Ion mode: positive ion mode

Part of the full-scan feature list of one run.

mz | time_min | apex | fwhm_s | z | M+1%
521.456 | 16.69 | 1.7e1 | 5 | - | -
610.147 | 16.69 | 1.5e1 | 5 | - | -
563.502 | 16.70 | 3.2e1 | 6 | - | -
518.421 | 16.70 | 2.6e1 | 3 | - | -
484.468 | 16.70 | 1.7e1 | 11 | - | -
602.532 | 16.71 | 4.8e1 | 5 | - | -
215.120 | 16.71 | 3.7e1 | 6 | - | -
601.501 | 16.71 | 3.6e1 | 7 | - | -
600.505 | 16.71 | 3.6e1 | 4 | - | -
511.461 | 16.71 | 1.5e1 | 3 | - | -
660.583 | 16.72 | 5.7e1 | 7 | - | -
658.589 | 16.72 | 4.6e1 | 7 | - | -
581.536 | 16.72 | 4.4e1 | 6 | - | -
637.596 | 16.72 | 4.3e1 | 2 | - | -
510.475 | 16.72 | 3.0e1 | 5 | - | -
717.648 | 16.72 | 2.6e1 | 7 | - | -
621.566 | 16.73 | 5.4e1 | 7 | - | -
665.624 | 16.73 | 3.5e1 | 2 | - | -
532.434 | 16.73 | 2.7e1 | 6 | - | -
559.456 | 16.73 | 2.3e1 | 2 | - | -
855.140 | 16.73 | 2.0e1 | 3 | - | -
554.532 | 16.73 | 5.7e1 | 20 | - | -
265.956 | 16.73 | 5.5e1 | 7 | - | -
674.601 | 16.73 | 4.9e1 | 5 | - | -
633.571 | 16.73 | 4.2e1 | 6 | - | -
714.630 | 16.73 | 3.3e1 | 5 | - | -
734.640 | 16.73 | 3.1e1 | 5 | - | -
723.627 | 16.73 | 3.1e1 | 5 | - | -
520.457 | 16.73 | 2.8e1 | 5 | - | -
701.611 | 16.73 | 2.8e1 | 5 | - | -
556.545 | 16.73 | 2.4e1 | 9 | - | -
538.493 | 16.74 | 5.5e1 | 8 | - | -
661.598 | 16.74 | 5.3e1 | 3 | - | -
548.477 | 16.74 | 4.4e1 | 6 | - | -
652.617 | 16.74 | 4.2e1 | 4 | - | -
129.994 | 16.74 | 3.6e1 | 16 | - | -
553.508 | 16.74 | 3.5e1 | 6 | - | -
523.471 | 16.74 | 3.2e1 | 6 | - | -
750.681 | 16.74 | 2.5e1 | 5 | - | -
857.155 | 16.74 | 2.0e1 | 4 | - | -
740.650 | 16.74 | 2.0e1 | 5 | - | -
124.093 | 16.74 | 1.7e1 | 10 | - | -
480.421 | 16.74 | 1.7e1 | 3 | - | -
765.664 | 16.74 | 1.4e1 | 6 | - | -
279.145 | 16.74 | 1.3e1 | 6 | - | -
761.693 | 16.74 | 1.3e1 | 5 | - | -
144.984 | 16.75 | 5.3e1 | 5 | - | -
226.946 | 16.75 | 4.3e1 | 6 | - | -
687.597 | 16.75 | 2.8e1 | 6 | - | -
746.653 | 16.75 | 2.8e1 | 6 | - | -
136.025 | 16.75 | 1.5e1 | 10 | - | -
505.432 | 16.75 | 1.3e1 | 6 | - | -
112.023 | 16.75 | 1.1e1 | 6 | - | -
540.519 | 16.76 | 4.6e1 | 12 | - | -
229.140 | 16.76 | 3.4e1 | 9 | - | -
572.472 | 16.76 | 2.5e1 | 5 | - | -
486.474 | 16.76 | 1.1e1 | 5 | - | -
630.556 | 16.77 | 5.4e1 | 7 | - | -
670.567 | 16.77 | 4.2e1 | 5 | - | -
617.530 | 16.77 | 4.1e1 | 5 | - | -
304.966 | 16.77 | 2.7e1 | 9 | - | -
549.484 | 16.77 | 2.5e1 | 5 | - | -
558.451 | 16.77 | 1.7e1 | 3 | - | -
623.584 | 16.78 | 5.7e1 | 9 | - | -
658.578 | 16.78 | 5.4e1 | 6 | - | -
647.568 | 16.78 | 4.9e1 | 5 | - | -
706.655 | 16.78 | 3.9e1 | 7 | - | -
565.512 | 16.78 | 3.7e1 | 3 | - | -
679.638 | 16.78 | 3.3e1 | 3 | - | -
685.589 | 16.78 | 2.6e1 | 6 | - | -
392.267 | 16.78 | 2.2e1 | 5 | - | -
394.293 | 16.78 | 2.2e1 | 10 | - | -
506.440 | 16.78 | 2.1e1 | 7 | - | -
671.578 | 16.79 | 3.0e1 | 3 | - | -
146.984 | 16.79 | 2.9e1 | 9 | - | -
691.624 | 16.79 | 2.8e1 | 3 | - | -
561.464 | 16.79 | 2.5e1 | 4 | - | -
436.328 | 16.79 | 1.9e1 | 5 | - | -
492.422 | 16.79 | 1.7e1 | 7 | - | -
782.706 | 16.79 | 1.3e1 | 5 | - | -
524.488 | 16.79 | 4.6e1 | 8 | - | -
675.609 | 16.79 | 4.1e1 | 3 | - | -
406.308 | 16.79 | 1.8e1 | 4 | - | -
822.478 | 16.79 | 1.3e1 | 5 | - | -
628.540 | 16.80 | 4.4e1 | 5 | - | -
665.601 | 16.80 | 3.7e1 | 6 | - | -
427.261 | 16.80 | 3.5e1 | 5 | - | -
655.548 | 16.80 | 3.5e1 | 8 | - | -
542.085 | 16.80 | 2.5e1 | 5 | - | -
103.963 | 16.80 | 2.3e1 | 22 | - | -
144.988 | 16.81 | 6.0e1 | 6 | - | -
601.507 | 16.81 | 3.7e1 | 4 | - | -
575.492 | 16.81 | 3.7e1 | 7 | - | -
522.467 | 16.81 | 3.5e1 | 11 | - | -
182.191 | 16.81 | 2.6e1 | 12 | - | -
555.532 | 16.81 | 2.5e1 | 5 | - | -
217.102 | 16.81 | 1.5e1 | 3 | - | -
490.410 | 16.81 | 1.5e1 | 4 | - | -
170.092 | 16.81 | 1.2e1 | 7 | - | -
690.625 | 16.82 | 5.1e1 | 4 | - | -
605.545 | 16.82 | 4.7e1 | 5 | - | -
708.647 | 16.82 | 4.2e1 | 6 | - | -
597.587 | 16.82 | 3.0e1 | 4 | - | -
657.539 | 16.82 | 2.6e1 | 4 | - | -
558.466 | 16.82 | 1.9e1 | 4 | - | -
399.308 | 16.82 | 1.6e1 | 5 | - | -
607.544 | 16.83 | 5.7e1 | 8 | - | -
602.518 | 16.83 | 5.7e1 | 12 | - | -
577.497 | 16.83 | 3.5e1 | 5 | - | -
521.453 | 16.83 | 2.5e1 | 7 | - | -
469.904 | 16.83 | 2.3e1 | 5 | - | -
514.491 | 16.83 | 1.4e1 | 5 | - | -
420.313 | 16.83 | 1.1e1 | 4 | - | -
821.486 | 16.84 | 1.6e1 | 6 | - | -
273.162 | 16.84 | 4.0e1 | 5 | - | -
522.475 | 16.84 | 3.8e1 | 6 | - | -
686.605 | 16.84 | 3.8e1 | 5 | - | -
714.626 | 16.84 | 3.5e1 | 4 | - | -
732.663 | 16.84 | 3.1e1 | 7 | - | -
724.630 | 16.84 | 3.0e1 | 4 | - | -
641.526 | 16.84 | 2.6e1 | 4 | - | -
699.600 | 16.84 | 2.5e1 | 4 | - | -
559.458 | 16.84 | 2.5e1 | 3 | - | -
511.469 | 16.84 | 1.8e1 | 6 | - | -
326.866 | 16.84 | 1.5e1 | 4 | - | -
660.593 | 16.85 | 5.8e1 | 7 | - | -
538.505 | 16.85 | 5.2e1 | 3 | - | -
694.652 | 16.85 | 4.6e1 | 4 | - | -
548.487 | 16.85 | 4.3e1 | 24 | - | -
637.598 | 16.85 | 4.2e1 | 5 | - | -
539.504 | 16.85 | 3.1e1 | 5 | - | -
304.963 | 16.85 | 2.3e1 | 5 | - | -
621.562 | 16.86 | 5.6e1 | 3 | - | -
736.651 | 16.86 | 3.7e1 | 8 | - | -
753.646 | 16.86 | 1.2e1 | 3 | - | -
491.420 | 16.86 | 1.1e1 | 4 | - | -
593.537 | 16.87 | 6.0e1 | 6 | - | -
605.533 | 16.87 | 5.7e1 | 10 | - | -
678.640 | 16.87 | 5.3e1 | 7 | - | -
704.653 | 16.87 | 4.1e1 | 10 | - | -
679.609 | 16.87 | 4.0e1 | 5 | - | -
657.571 | 16.87 | 3.5e1 | 5 | - | -
547.466 | 16.87 | 2.7e1 | 9 | - | -
583.570 | 16.87 | 2.6e1 | 6 | - | -
613.487 | 16.87 | 2.4e1 | 4 | - | -
362.911 | 16.87 | 2.2e1 | 15 | - | -
625.485 | 16.87 | 2.1e1 | 4 | - | -
517.411 | 16.87 | 1.8e1 | 8 | - | -
457.288 | 16.87 | 1.6e1 | 4 | - | -
405.283 | 16.87 | 1.5e1 | 4 | - | -
591.523 | 16.88 | 5.3e1 | 11 | - | -
680.639 | 16.88 | 4.6e1 | 5 | - | -
667.556 | 16.88 | 3.3e1 | 4 | - | -
738.657 | 16.88 | 2.5e1 | 7 | - | -
506.432 | 16.88 | 2.5e1 | 6 | - | -
186.143 | 16.88 | 1.5e1 | 5 | - | -
673.588 | 16.89 | 3.6e1 | 16 | - | -
611.578 | 16.89 | 3.5e1 | 3 | - | -
752.678 | 16.89 | 2.5e1 | 3 | - | -
723.618 | 16.89 | 2.4e1 | 3 | - | -
452.406 | 16.89 | 1.1e1 | 6 | - | -
692.627 | 16.90 | 5.1e1 | 7 | - | -
508.453 | 16.90 | 3.4e1 | 8 | - | -
587.484 | 16.90 | 3.2e1 | 10 | - | -
761.655 | 16.90 | 2.6e1 | 5 | - | -
528.526 | 16.90 | 2.3e1 | 4 | - | -
419.307 | 16.90 | 1.7e1 | 5 | - | -
552.508 | 16.90 | 6.0e1 | 8 | - | -
619.540 | 16.90 | 5.0e1 | 4 | - | -
547.456 | 16.90 | 3.0e1 | 4 | - | -
182.187 | 16.90 | 2.6e1 | 7 | - | -
485.320 | 16.90 | 2.0e1 | 9 | - | -
786.693 | 16.90 | 1.5e1 | 4 | - | -
661.583 | 16.91 | 5.2e1 | 5 | - | -
631.542 | 16.91 | 4.8e1 | 6 | - | -
643.546 | 16.91 | 3.8e1 | 9 | - | -
615.517 | 16.91 | 3.8e1 | 9 | - | -
273.164 | 16.91 | 3.7e1 | 4 | - | -
560.466 | 16.91 | 3.4e1 | 6 | - | -
399.284 | 16.91 | 2.3e1 | 5 | - | -
751.665 | 16.91 | 2.0e1 | 7 | - | -
365.874 | 16.91 | 1.4e1 | 4 | - | -
658.577 | 16.92 | 6.0e1 | 7 | - | -
641.530 | 16.92 | 4.2e1 | 5 | - | -
700.614 | 16.92 | 3.9e1 | 6 | - | -
561.485 | 16.92 | 3.6e1 | 7 | - | -
760.679 | 16.92 | 3.4e1 | 4 | - | -
766.668 | 16.92 | 2.0e1 | 8 | - | -
742.643 | 16.92 | 2.0e1 | 6 | - | -
479.409 | 16.92 | 1.6e1 | 4 | - | -
509.454 | 16.92 | 1.2e1 | 4 | - | -
617.541 | 16.93 | 4.2e1 | 5 | - | -
598.574 | 16.93 | 3.7e1 | 5 | - | -
716.649 | 16.93 | 3.2e1 | 5 | - | -
551.507 | 16.93 | 3.2e1 | 5 | - | -
555.525 | 16.93 | 2.8e1 | 3 | - | -
701.608 | 16.93 | 2.6e1 | 5 | - | -
498.464 | 16.93 | 2.3e1 | 2 | - | -
401.919 | 16.93 | 1.6e1 | 5 | - | -
659.564 | 16.94 | 4.3e1 | 5 | - | -
414.252 | 16.94 | 3.1e1 | 10 | - | -
685.592 | 16.94 | 2.9e1 | 4 | - | -
102.091 | 16.94 | 2.3e1 | 5 | - | -
539.518 | 16.94 | 2.3e1 | 5 | - | -
521.456 | 16.94 | 2.0e1 | 7 | - | -
651.484 | 16.94 | 1.6e1 | 4 | - | -
903.672 | 16.94 | 1.2e1 | 6 | - | -
635.582 | 16.95 | 4.5e1 | 2 | - | -
629.529 | 16.95 | 4.3e1 | 9 | - | -
215.123 | 16.95 | 2.9e1 | 4 | - | -
726.623 | 16.95 | 2.5e1 | 5 | - | -
745.656 | 16.95 | 2.3e1 | 3 | - | -
359.229 | 16.95 | 1.6e1 | 5 | - | -
500.488 | 16.95 | 1.3e1 | 5 | - | -
111.026 | 16.95 | 1.1e1 | 4 | - | -
672.599 | 16.95 | 5.1e1 | 11 | - | -
619.556 | 16.95 | 4.5e1 | 4 | - | -
526.504 | 16.95 | 4.3e1 | 6 | - | -
702.628 | 16.95 | 3.9e1 | 4 | - | -
684.590 | 16.95 | 3.3e1 | 3 | - | -
589.501 | 16.95 | 3.2e1 | 3 | - | -
679.647 | 16.95 | 3.0e1 | 5 | - | -
709.624 | 16.95 | 2.9e1 | 4 | - | -
573.481 | 16.95 | 2.8e1 | 3 | - | -
599.489 | 16.95 | 2.4e1 | 7 | - | -
566.849 | 16.95 | 1.8e1 | 5 | - | -
598.475 | 16.96 | 2.1e1 | 3 | - | -
471.311 | 16.96 | 2.1e1 | 3 | - | -
577.506 | 16.97 | 4.1e1 | 10 | - | -
597.566 | 16.99 | 2.7e1 | 3 | - | -
326.860 | 16.99 | 1.9e1 | 5 | - | -
175.147 | 17.00 | 2.5e1 | 4 | - | -
471.303 | 17.00 | 2.2e1 | 5 | - | -
545.447 | 17.00 | 2.0e1 | 6 | - | -
149.023 | 17.00 | 1.5e1 | 3 | - | -
529.411 | 17.00 | 1.5e1 | 4 | - | -
715.644 | 17.00 | 1.5e1 | 3 | - | -
671.565 | 17.01 | 4.6e1 | 7 | - | -
955.539 | 17.01 | 3.6e1 | 4 | - | -
894.406 | 17.01 | 2.4e1 | 6 | - | -
1027.465 | 17.01 | 2.4e1 | 6 | 1 | 83
515.319 | 17.01 | 1.6e1 | 8 | - | -
1027.483 | 17.02 | 3.5e1 | 6 | - | -
821.473 | 17.02 | 1.8e1 | 3 | - | -
543.426 | 17.02 | 1.7e1 | 4 | - | -
666.647 | 17.03 | 5.3e1 | 5 | - | -
700.623 | 17.03 | 4.9e1 | 9 | - | -
670.586 | 17.03 | 4.8e1 | 4 | - | -
736.641 | 17.03 | 3.6e1 | 5 | - | -
505.420 | 17.03 | 1.9e1 | 4 | - | -
780.682 | 17.03 | 1.6e1 | 5 | - | -
673.584 | 17.04 | 5.6e1 | 4 | - | -
540.520 | 17.04 | 5.2e1 | 6 | - | -
603.521 | 17.04 | 5.1e1 | 6 | - | -
671.576 | 17.04 | 4.6e1 | 4 | - | -
631.546 | 17.04 | 4.5e1 | 2 | - | -
643.548 | 17.04 | 4.3e1 | 7 | - | -
512.483 | 17.04 | 4.1e1 | 21 | - | -
748.670 | 17.04 | 3.9e1 | 4 | - | -
787.662 | 17.04 | 1.6e1 | 3 | - | -
565.510 | 17.05 | 5.9e1 | 11 | - | -
591.520 | 17.05 | 5.5e1 | 8 | - | -
579.533 | 17.05 | 5.4e1 | 5 | - | -
933.438 | 17.05 | 5.4e1 | 7 | - | -
563.484 | 17.05 | 5.1e1 | 3 | - | -
657.570 | 17.05 | 4.8e1 | 7 | - | -
273.164 | 17.05 | 4.6e1 | 6 | - | -
853.394 | 17.05 | 3.9e1 | 9 | - | -
687.613 | 17.05 | 3.8e1 | 5 | - | -
714.633 | 17.05 | 3.7e1 | 3 | - | -
598.584 | 17.05 | 3.4e1 | 6 | 1 | 40
524.486 | 17.06 | 5.7e1 | 10 | - | -
623.580 | 17.06 | 5.6e1 | 7 | - | -
614.518 | 17.06 | 5.3e1 | 8 | - | -
534.458 | 17.06 | 5.2e1 | 4 | - | -
629.527 | 17.06 | 4.5e1 | 5 | - | -
677.613 | 17.06 | 4.3e1 | 3 | - | -
510.474 | 17.06 | 3.9e1 | 3 | - | -
593.351 | 17.06 | 2.9e1 | 5 | - | -
506.430 | 17.06 | 2.4e1 | 3 | - | -
656.563 | 17.06 | 5.3e1 | 16 | - | -
670.574 | 17.06 | 5.3e1 | 13 | - | -
273.160 | 17.06 | 4.5e1 | 13 | - | -
655.549 | 17.06 | 3.9e1 | 5 | - | -
535.471 | 17.06 | 3.4e1 | 4 | - | -
558.444 | 17.06 | 2.9e1 | 6 | - | -
729.622 | 17.06 | 2.8e1 | 7 | - | -
215.122 | 17.06 | 2.7e1 | 6 | - | -
102.097 | 17.06 | 2.2e1 | 8 | - | -
464.370 | 17.06 | 2.2e1 | 3 | - | -
507.442 | 17.06 | 2.1e1 | 5 | - | -
789.460 | 17.06 | 2.0e1 | 4 | - | -
560.475 | 17.07 | 4.9e1 | 4 | - | -
587.495 | 17.07 | 4.8e1 | 8 | - | -
731.642 | 17.07 | 3.4e1 | 3 | - | -
513.491 | 17.07 | 2.2e1 | 6 | - | -
497.466 | 17.07 | 1.8e1 | 4 | - | -
597.478 | 17.07 | 1.6e1 | 5 | - | -
702.625 | 17.08 | 5.9e1 | 4 | - | -
680.656 | 17.08 | 4.9e1 | 4 | - | -
746.666 | 17.08 | 3.5e1 | 4 | - | -
740.649 | 17.08 | 3.4e1 | 8 | - | -
523.469 | 17.08 | 2.9e1 | 5 | - | -
559.462 | 17.08 | 2.2e1 | 4 | - | -
673.598 | 17.09 | 4.7e1 | 5 | - | -
553.522 | 17.09 | 4.5e1 | 3 | - | -
586.491 | 17.09 | 4.2e1 | 21 | - | -
570.550 | 17.09 | 4.2e1 | 4 | 1 | 55
694.448 | 17.09 | 4.0e1 | 5 | - | -
726.623 | 17.09 | 3.9e1 | 3 | - | -
511.476 | 17.09 | 2.4e1 | 10 | - | -
545.454 | 17.09 | 2.0e1 | 3 | - | -
495.446 | 17.09 | 1.7e1 | 5 | - | -
654.598 | 17.10 | 5.2e1 | 7 | - | -
522.463 | 17.10 | 4.2e1 | 5 | - | -
738.651 | 17.10 | 3.4e1 | 3 | - | -
530.429 | 17.10 | 2.1e1 | 5 | - | -
1103.670 | 17.10 | 1.5e1 | 4 | - | -
588.519 | 17.11 | 5.7e1 | 3 | - | -
747.478 | 17.11 | 4.5e1 | 5 | - | -
430.893 | 17.11 | 4.5e1 | 10 | - | -
719.660 | 17.11 | 3.5e1 | 7 | - | -
685.604 | 17.11 | 2.9e1 | 3 | - | -
566.858 | 17.11 | 2.0e1 | 5 | - | -
478.411 | 17.11 | 1.6e1 | 3 | - | -
642.553 | 17.11 | 5.2e1 | 5 | - | -
668.577 | 17.11 | 5.1e1 | 7 | - | -
589.513 | 17.11 | 4.6e1 | 7 | - | -
575.500 | 17.11 | 4.2e1 | 7 | - | -
612.594 | 17.11 | 3.5e1 | 2 | - | -
743.441 | 17.11 | 2.5e1 | 5 | - | -
427.283 | 17.11 | 1.9e1 | 4 | - | -
894.428 | 17.11 | 1.9e1 | 7 | - | -
637.590 | 17.12 | 5.9e1 | 4 | - | -
574.495 | 17.12 | 5.7e1 | 13 | - | -
567.521 | 17.12 | 5.0e1 | 6 | - | -
859.541 | 17.12 | 2.9e1 | 5 | - | -
686.156 | 17.12 | 2.8e1 | 3 | - | -
754.653 | 17.12 | 2.8e1 | 7 | - | -
535.458 | 17.12 | 2.8e1 | 4 | - | -
713.615 | 17.12 | 2.5e1 | 5 | - | -
500.477 | 17.12 | 2.4e1 | 5 | - | -
721.721 | 17.12 | 1.9e1 | 4 | - | -
708.654 | 17.13 | 5.6e1 | 4 | - | -
561.467 | 17.13 | 4.4e1 | 8 | - | -
625.610 | 17.13 | 4.3e1 | 3 | - | -
615.507 | 17.13 | 4.1e1 | 5 | - | -
469.901 | 17.13 | 3.7e1 | 20 | - | -
739.638 | 17.13 | 1.8e1 | 3 | - | -
663.606 | 17.14 | 5.6e1 | 7 | - | -
522.473 | 17.14 | 4.7e1 | 14 | - | -
675.611 | 17.14 | 4.7e1 | 4 | - | -
684.161 | 17.14 | 4.3e1 | 8 | - | -
362.913 | 17.14 | 4.0e1 | 12 | - | -
687.591 | 17.14 | 3.7e1 | 3 | - | -
541.527 | 17.14 | 3.2e1 | 3 | - | -
686.604 | 17.15 | 5.8e1 | 17 | - | -
654.552 | 17.15 | 5.5e1 | 3 | - | -
670.584 | 17.15 | 5.0e1 | 8 | - | -
563.490 | 17.15 | 5.0e1 | 3 | - | -
700.609 | 17.15 | 4.6e1 | 4 | - | -
685.588 | 17.15 | 4.2e1 | 4 | - | -
728.649 | 17.15 | 3.9e1 | 4 | - | -
762.678 | 17.15 | 3.7e1 | 10 | - | -
726.636 | 17.15 | 3.5e1 | 2 | - | -
182.187 | 17.15 | 3.4e1 | 4 | - | -
599.484 | 17.15 | 3.2e1 | 3 | - | -
711.619 | 17.15 | 3.0e1 | 4 | - | -
699.597 | 17.15 | 3.0e1 | 5 | - | -
498.474 | 17.15 | 3.0e1 | 9 | - | -
103.964 | 17.15 | 1.7e1 | 18 | - | -
605.853 | 17.15 | 1.6e1 | 5 | - | -
690.118 | 17.15 | 1.5e1 | 6 | - | -
275.157 | 17.15 | 1.1e1 | 4 | - | -
536.478 | 17.16 | 6.0e1 | 6 | - | -
600.508 | 17.16 | 5.6e1 | 18 | - | -
496.457 | 17.16 | 3.5e1 | 7 | - | -
401.916 | 17.16 | 3.5e1 | 5 | - | -
229.136 | 17.16 | 3.3e1 | 10 | - | -
393.288 | 17.16 | 2.3e1 | 4 | - | -
689.115 | 17.16 | 1.9e1 | 2 | - | -
651.597 | 17.17 | 6.0e1 | 4 | - | -
601.509 | 17.17 | 4.5e1 | 9 | - | -
656.570 | 17.17 | 4.4e1 | 5 | - | -
528.519 | 17.17 | 2.8e1 | 7 | - | -
525.496 | 17.17 | 2.7e1 | 5 | - | -
197.977 | 17.17 | 2.2e1 | 6 | - | -
716.630 | 17.17 | 4.7e1 | 8 | - | -
560.485 | 17.17 | 4.3e1 | 4 | - | -
537.484 | 17.17 | 3.9e1 | 13 | - | -
772.665 | 17.17 | 3.1e1 | 5 | - | -
744.630 | 17.17 | 3.0e1 | 5 | - | -
326.869 | 17.17 | 2.3e1 | 8 | - | -
102.093 | 17.17 | 2.3e1 | 6 | - | -
530.804 | 17.17 | 2.1e1 | 5 | - | -
659.568 | 17.18 | 5.9e1 | 6 | - | -
629.533 | 17.18 | 4.1e1 | 4 | - | -
736.688 | 17.18 | 3.7e1 | 3 | - | -
555.539 | 17.18 | 3.4e1 | 8 | - | -
422.323 | 17.18 | 3.1e1 | 8 | - | -
